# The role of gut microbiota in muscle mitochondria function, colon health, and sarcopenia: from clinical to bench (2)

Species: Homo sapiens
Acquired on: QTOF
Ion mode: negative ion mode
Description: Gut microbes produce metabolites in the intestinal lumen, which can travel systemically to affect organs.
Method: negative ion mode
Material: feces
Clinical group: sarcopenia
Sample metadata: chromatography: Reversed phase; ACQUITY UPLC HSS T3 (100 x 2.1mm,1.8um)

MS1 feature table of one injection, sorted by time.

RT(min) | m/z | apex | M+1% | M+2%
12.69 | 135.915 | 3.7e2 | - | -
12.69 | 238.888 | 6.7e2 | - | -
12.70 | 218.905 | 4.4e2 | - | -
12.70 | 118.942 | 3.8e2 | - | -
12.70 | 163.888 | 2.7e2 | - | -
12.71 | 249.844 | 3.9e2 | - | -
12.71 | 272.828 | 3.8e2 | - | -
12.71 | 332.837 | 3.4e2 | - | -
12.72 | 352.823 | 1.0e3 | - | -
12.72 | 265.918 | 3.1e2 | - | -
12.73 | 178.962 | 6.9e2 | - | -
12.73 | 368.790 | 5.6e2 | - | -
12.73 | 218.886 | 4.6e2 | - | -
12.73 | 196.924 | 4.3e2 | - | -
12.73 | 115.921 | 3.7e2 | - | -
12.74 | 196.885 | 5.9e2 | - | -
12.74 | 183.877 | 4.1e2 | - | -
12.74 | 113.989 | 3.6e2 | - | -
12.74 | 250.846 | 3.4e2 | - | -
12.74 | 178.951 | 1.2e3 | - | -
12.74 | 179.882 | 9.6e2 | - | -
12.74 | 150.938 | 7.7e2 | - | -
12.74 | 314.875 | 6.1e2 | - | -
12.74 | 374.805 | 5.5e2 | - | -
12.74 | 87.926 | 4.1e2 | - | -
12.74 | 406.742 | 3.0e2 | - | -
12.74 | 209.902 | 3.0e2 | - | -
12.75 | 152.917 | 6.4e2 | - | -
12.75 | 384.760 | 5.3e2 | - | -
12.76 | 243.845 | 7.4e2 | - | -
12.76 | 80.957 | 3.8e2 | - | -
12.77 | 488.738 | 4.6e2 | - | -
12.77 | 195.877 | 4.4e2 | - | -
12.77 | 503.702 | 4.3e2 | - | -
12.77 | 259.838 | 3.1e2 | - | -
12.78 | 336.857 | 5.8e2 | - | -
12.78 | 450.789 | 3.6e2 | - | -
12.79 | 270.829 | 9.4e2 | - | -
12.79 | 367.788 | 7.0e2 | - | -
12.79 | 226.824 | 4.0e2 | - | -
12.79 | 234.871 | 3.5e2 | - | -
12.79 | 162.893 | 3.8e2 | - | -
12.79 | 271.835 | 3.3e2 | - | -
12.81 | 346.814 | 5.1e2 | - | -
12.81 | 157.863 | 3.2e2 | - | -
12.82 | 249.847 | 3.8e2 | - | -
12.83 | 287.831 | 5.2e2 | - | -
12.85 | 249.839 | 5.0e2 | - | -
12.86 | 329.841 | 7.3e2 | - | -
12.87 | 245.844 | 4.7e2 | - | -
12.87 | 390.772 | 4.2e2 | - | -
12.87 | 383.754 | 2.8e2 | - | -
12.87 | 134.961 | 2.4e2 | - | -
12.89 | 168.911 | 3.5e2 | - | -
12.90 | 221.824 | 4.2e2 | - | -
12.91 | 389.769 | 6.4e2 | - | -
12.92 | 249.842 | 4.4e2 | - | -
12.93 | 390.772 | 2.7e2 | - | -
12.94 | 405.827 | 3.9e2 | - | -
12.94 | 162.806 | 3.8e2 | - | -
12.94 | 983.990 | 2.9e2 | - | -
12.95 | 245.842 | 3.6e2 | - | -
12.96 | 134.894 | 2.5e2 | - | -
12.98 | 200.945 | 3.5e2 | - | -
13.01 | 255.821 | 3.0e2 | - | -
13.02 | 203.857 | 4.2e2 | - | -
13.02 | 181.937 | 3.8e2 | - | -
13.02 | 260.873 | 3.3e2 | - | -
13.03 | 214.880 | 3.3e2 | - | -
13.03 | 272.828 | 2.6e2 | - | -
13.04 | 955.967 | 2.8e2 | - | -
13.06 | 374.804 | 3.9e2 | - | -
13.07 | 195.771 | 4.6e2 | - | -
13.08 | 221.825 | 6.5e2 | - | -
13.08 | 1036.992 | 2.5e2 | - | -
13.09 | 276.929 | 3.2e2 | - | -
13.10 | 247.865 | 3.6e2 | - | -
13.10 | 305.880 | 3.0e2 | - | -
13.10 | 195.906 | 2.9e2 | - | -
13.13 | 245.866 | 8.0e2 | 29 | -
13.14 | 172.881 | 3.3e2 | - | -
13.16 | 223.822 | 4.4e2 | - | -
13.16 | 113.989 | 3.3e2 | - | -
13.17 | 305.797 | 6.2e2 | - | -
13.18 | 257.819 | 4.1e2 | - | -
13.18 | 247.866 | 3.2e2 | - | -
13.19 | 87.926 | 3.8e2 | - | -
13.19 | 514.892 | 2.7e2 | - | -
13.19 | 226.824 | 2.3e2 | - | -
13.26 | 178.963 | 3.5e2 | - | -
13.27 | 121.923 | 3.0e2 | - | -
13.28 | 119.947 | 3.3e2 | - | -
13.28 | 221.825 | 5.7e2 | - | -
13.28 | 185.875 | 4.4e2 | - | -
13.29 | 955.968 | 2.4e2 | - | -
13.32 | 146.939 | 3.7e2 | - | -
13.33 | 223.822 | 4.2e2 | - | -
13.33 | 273.827 | 2.8e2 | - | -
13.34 | 209.949 | 3.9e2 | - | -
13.36 | 255.232 | 3.7e2 | - | -
13.38 | 255.860 | 2.8e2 | - | -
13.39 | 181.938 | 3.4e2 | - | -
13.39 | 204.863 | 3.2e2 | - | -
13.41 | 329.841 | 3.3e2 | - | -
13.42 | 305.797 | 3.2e2 | - | -
13.42 | 223.825 | 3.1e2 | - | -
13.43 | 59.015 | 3.4e2 | - | -
13.44 | 217.861 | 2.7e2 | - | -
13.45 | 247.866 | 2.7e2 | - | -
13.46 | 228.907 | 3.1e2 | - | -
13.46 | 172.880 | 2.7e2 | - | -
13.47 | 180.831 | 3.4e2 | - | -
13.47 | 117.929 | 2.7e2 | - | -
13.48 | 87.926 | 3.7e2 | - | -
13.48 | 1036.991 | 2.5e2 | - | -
13.49 | 157.863 | 3.3e2 | - | -
13.50 | 255.822 | 3.0e2 | - | -
13.50 | 192.932 | 3.0e2 | - | -
13.50 | 208.930 | 3.0e2 | - | -
13.51 | 203.858 | 4.4e2 | - | -
13.55 | 204.863 | 2.6e2 | - | -
13.57 | 393.892 | 3.5e2 | - | -
13.57 | 117.020 | 3.3e2 | - | -
13.60 | 185.878 | 3.4e2 | - | -
13.62 | 195.906 | 3.5e2 | - | -
13.65 | 201.025 | 2.6e2 | - | -
13.66 | 192.933 | 3.1e2 | - | -
13.70 | 204.863 | 3.2e2 | - | -
13.70 | 113.989 | 2.8e2 | - | -
13.71 | 139.873 | 3.4e2 | - | -
13.72 | 221.825 | 7.0e2 | - | -
13.72 | 180.831 | 2.7e2 | - | -
13.73 | 217.860 | 3.0e2 | - | -
13.74 | 292.896 | 2.9e2 | - | -
13.74 | 250.980 | 2.9e2 | - | -
13.75 | 203.858 | 3.2e2 | - | -
13.75 | 168.913 | 2.6e2 | - | -
13.75 | 1036.992 | 2.6e2 | - | -
13.76 | 232.874 | 3.0e2 | - | -
13.77 | 223.821 | 3.6e2 | - | -
13.77 | 181.937 | 2.8e2 | - | -
13.77 | 255.821 | 4.0e2 | - | -
13.77 | 247.867 | 2.9e2 | - | -
13.78 | 146.939 | 3.7e2 | - | -
13.79 | 87.926 | 4.7e2 | - | -
13.81 | 393.892 | 3.4e2 | - | -
13.81 | 257.819 | 3.4e2 | - | -
13.83 | 200.946 | 2.9e2 | - | -
13.85 | 192.933 | 3.3e2 | - | -
13.85 | 204.864 | 2.8e2 | - | -
13.87 | 207.967 | 4.1e2 | - | -
13.87 | 203.858 | 3.4e2 | - | -
